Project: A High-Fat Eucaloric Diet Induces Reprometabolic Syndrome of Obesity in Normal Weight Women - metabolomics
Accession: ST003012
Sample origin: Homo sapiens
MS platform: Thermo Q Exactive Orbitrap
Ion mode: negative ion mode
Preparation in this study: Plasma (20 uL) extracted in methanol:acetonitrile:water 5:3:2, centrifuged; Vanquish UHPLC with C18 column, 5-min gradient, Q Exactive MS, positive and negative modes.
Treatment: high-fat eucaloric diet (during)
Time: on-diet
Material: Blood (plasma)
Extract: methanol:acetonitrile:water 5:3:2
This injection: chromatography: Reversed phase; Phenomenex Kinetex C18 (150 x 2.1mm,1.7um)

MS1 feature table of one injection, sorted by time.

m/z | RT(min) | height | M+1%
326.975 | 1.49 | 3.9e4 | -
354.962 | 1.49 | 3.2e4 | -
518.967 | 1.49 | 2.9e4 | -
504.953 | 1.49 | 2.5e4 | -
586.956 | 1.49 | 2.5e4 | -
640.927 | 1.49 | 2.0e4 | -
548.942 | 1.49 | 2.0e4 | -
736.912 | 1.49 | 2.0e4 | -
462.950 | 1.49 | 1.8e4 | -
331.000 | 1.50 | 3.8e5 | 7
330.964 | 1.50 | 1.9e5 | -
413.004 | 1.50 | 1.7e5 | 11
396.972 | 1.50 | 1.5e5 | 9
412.967 | 1.50 | 1.3e5 | -
494.970 | 1.50 | 1.2e5 | -
546.963 | 1.50 | 1.2e5 | -
478.975 | 1.50 | 1.1e5 | 17
464.960 | 1.50 | 1.1e5 | -
614.950 | 1.50 | 7.7e4 | -
480.991 | 1.50 | 7.6e4 | -
600.935 | 1.50 | 6.2e4 | -
696.954 | 1.50 | 6.0e4 | -
682.938 | 1.50 | 5.0e4 | -
141.007 | 1.50 | 4.9e4 | -
644.963 | 1.50 | 4.3e4 | -
764.942 | 1.50 | 3.8e4 | -
157.011 | 1.50 | 3.7e4 | -
476.965 | 1.50 | 3.2e4 | -
141.007 | 1.50 | 3.0e4 | -
750.926 | 1.50 | 2.8e4 | -
630.946 | 1.50 | 2.2e4 | -
158.006 | 1.50 | 2.2e4 | -
562.994 | 1.50 | 1.9e4 | -
394.962 | 1.50 | 1.9e4 | -
832.927 | 1.50 | 1.8e4 | -
654.943 | 1.50 | 1.8e4 | -
628.966 | 1.50 | 9.5e4 | -
576.973 | 1.50 | 9.1e4 | -
113.988 | 1.50 | 8.9e4 | -
495.007 | 1.50 | 7.7e4 | -
141.029 | 1.50 | 3.7e4 | -
278.996 | 1.50 | 2.8e4 | -
143.991 | 1.50 | 2.5e4 | -
600.972 | 1.50 | 2.3e4 | -
199.070 | 1.50 | 2.2e4 | -
116.078 | 1.50 | 2.2e4 | -
191.057 | 1.50 | 2.0e4 | -
118.968 | 1.50 | 1.9e4 | -
640.971 | 1.50 | 1.7e4 | -
137.054 | 1.50 | 1.7e4 | -
659.979 | 1.50 | 1.6e4 | -
92.973 | 1.50 | 1.6e4 | -
562.937 | 1.50 | 1.3e4 | -
141.064 | 1.51 | 1.9e4 | -
131.035 | 1.51 | 1.8e4 | -
263.013 | 1.52 | 3.7e5 | -
100.998 | 1.52 | 2.7e5 | -
724.985 | 1.52 | 8.1e4 | -
99.990 | 1.52 | 4.7e4 | -
345.983 | 1.52 | 4.2e4 | -
572.984 | 1.52 | 3.8e4 | -
195.992 | 1.52 | 2.7e4 | -
942.962 | 1.52 | 2.0e4 | -
846.944 | 1.52 | 1.8e4 | -
123.030 | 1.52 | 1.4e4 | -
577.976 | 1.52 | 1.4e4 | -
345.016 | 1.53 | 3.2e5 | -
426.983 | 1.53 | 3.1e5 | 10
508.986 | 1.53 | 2.5e5 | 16
590.989 | 1.53 | 1.9e5 | -
672.993 | 1.53 | 1.3e5 | -
359.999 | 1.53 | 1.1e5 | -
560.978 | 1.53 | 1.1e5 | -
410.988 | 1.53 | 1.0e5 | -
642.982 | 1.53 | 8.6e4 | -
509.022 | 1.53 | 8.5e4 | -
492.991 | 1.53 | 8.2e4 | -
658.978 | 1.53 | 7.3e4 | -
710.970 | 1.53 | 7.3e4 | -
754.998 | 1.53 | 7.1e4 | -
792.973 | 1.53 | 7.0e4 | -
171.002 | 1.53 | 4.4e4 | -
490.981 | 1.53 | 4.4e4 | -
778.958 | 1.53 | 4.3e4 | -
740.982 | 1.53 | 4.1e4 | -
888.991 | 1.53 | 4.1e4 | -
422.994 | 1.53 | 3.8e4 | -
408.978 | 1.53 | 3.1e4 | -
142.025 | 1.53 | 2.8e4 | -
860.959 | 1.53 | 2.7e4 | -
686.962 | 1.53 | 2.6e4 | -
104.017 | 1.53 | 2.2e4 | -
127.008 | 1.53 | 1.9e4 | -
956.978 | 1.53 | 1.8e4 | -
159.040 | 1.53 | 1.7e4 | -
100.008 | 1.53 | 1.7e4 | -
443.004 | 1.53 | 1.6e4 | -
181.022 | 1.53 | 1.5e4 | -
162.030 | 1.53 | 1.2e4 | -
171.048 | 1.53 | 1.2e4 | -
607.011 | 1.54 | 1.4e4 | -
112.027 | 1.54 | 1.2e4 | -
836.998 | 1.55 | 3.1e4 | -
67.224 | 1.55 | 1.6e4 | -
115.006 | 1.55 | 1.2e4 | -
783.027 | 1.55 | 1.1e5 | 28
574.994 | 1.55 | 8.2e4 | -
656.998 | 1.55 | 6.2e4 | -
874.976 | 1.55 | 5.2e4 | -
851.014 | 1.55 | 5.2e4 | -
806.989 | 1.55 | 5.1e4 | -
346.020 | 1.55 | 3.2e4 | -
821.003 | 1.55 | 3.0e4 | -
970.994 | 1.55 | 3.0e4 | -
68.781 | 1.55 | 2.6e4 | -
673.995 | 1.55 | 2.4e4 | -
669.003 | 1.55 | 2.3e4 | -
558.968 | 1.55 | 2.3e4 | -
654.987 | 1.55 | 1.9e4 | -
605.005 | 1.56 | 3.7e5 | 17
701.024 | 1.56 | 3.6e5 | 22
141.010 | 1.56 | 2.9e5 | -
687.008 | 1.56 | 2.3e5 | 24
715.040 | 1.56 | 2.1e5 | 28
538.021 | 1.56 | 1.3e5 | -
769.011 | 1.56 | 9.9e4 | -
797.043 | 1.56 | 6.6e4 | 34
865.029 | 1.56 | 5.3e4 | -
140.970 | 1.56 | 4.8e4 | -
586.999 | 1.56 | 3.0e4 | -
621.025 | 1.56 | 2.6e4 | -
635.040 | 1.56 | 2.5e4 | -
879.046 | 1.56 | 2.3e4 | -
428.022 | 1.56 | 2.3e4 | -
933.016 | 1.56 | 2.1e4 | -
209.999 | 1.56 | 2.0e4 | -
903.007 | 1.56 | 2.0e4 | -
764.973 | 1.56 | 1.7e4 | -
552.036 | 1.56 | 1.4e5 | -
442.002 | 1.56 | 8.2e4 | -
739.001 | 1.56 | 4.8e4 | -
361.000 | 1.56 | 2.7e4 | -
68.781 | 1.56 | 2.5e4 | -
70.338 | 1.56 | 2.1e4 | -
947.033 | 1.56 | 1.6e4 | -
116.078 | 1.56 | 1.2e4 | -
141.011 | 1.57 | 2.7e5 | -
770.014 | 1.57 | 1.7e4 | -
427.019 | 1.58 | 1.5e5 | -
634.040 | 1.59 | 9.1e4 | -
866.988 | 1.59 | 3.5e4 | -
155.032 | 1.59 | 2.2e4 | -
100.998 | 1.59 | 2.3e5 | -
620.024 | 1.59 | 1.0e5 | -
606.963 | 1.59 | 9.5e4 | -
813.017 | 1.59 | 7.6e4 | -
504.996 | 1.59 | 5.0e4 | -
99.990 | 1.59 | 3.7e4 | -
292.003 | 1.59 | 3.3e4 | -
895.019 | 1.59 | 2.9e4 | -
109.003 | 1.59 | 2.7e4 | -
948.990 | 1.59 | 2.3e4 | -
66.008 | 1.59 | 1.8e4 | -
456.972 | 1.60 | 3.0e5 | -
620.979 | 1.60 | 2.6e5 | 17
716.998 | 1.60 | 2.4e5 | 19
127.995 | 1.60 | 2.3e5 | -
524.960 | 1.60 | 1.1e5 | 17
799.001 | 1.60 | 1.1e5 | 21
124.000 | 1.60 | 1.0e5 | -
688.968 | 1.60 | 8.6e4 | -
590.968 | 1.60 | 3.8e4 | -
770.971 | 1.60 | 3.6e4 | -
592.947 | 1.60 | 3.4e4 | -
591.993 | 1.60 | 3.0e4 | -
822.962 | 1.60 | 2.8e4 | -
108.005 | 1.60 | 2.8e4 | -
524.996 | 1.60 | 2.8e4 | -
904.965 | 1.60 | 2.5e4 | -
674.951 | 1.60 | 2.3e4 | -
195.996 | 1.60 | 2.2e4 | -
97.026 | 1.60 | 2.0e4 | -
171.027 | 1.60 | 1.9e4 | -
72.113 | 1.60 | 1.6e4 | -
122.032 | 1.60 | 1.4e4 | -
649.010 | 1.60 | 3.7e5 | 24
538.976 | 1.60 | 3.2e5 | 16
702.982 | 1.60 | 1.8e5 | 20
731.013 | 1.60 | 1.6e5 | 26
82.002 | 1.60 | 9.8e4 | -
746.988 | 1.60 | 8.7e4 | -
113.980 | 1.60 | 7.5e4 | -
113.992 | 1.60 | 7.5e4 | -
784.985 | 1.60 | 7.3e4 | -
185.017 | 1.60 | 5.2e4 | -
227.101 | 1.60 | 5.2e4 | -
340.990 | 1.60 | 4.5e4 | -
740.957 | 1.60 | 4.4e4 | -
576.952 | 1.60 | 4.3e4 | -
881.004 | 1.60 | 3.7e4 | -
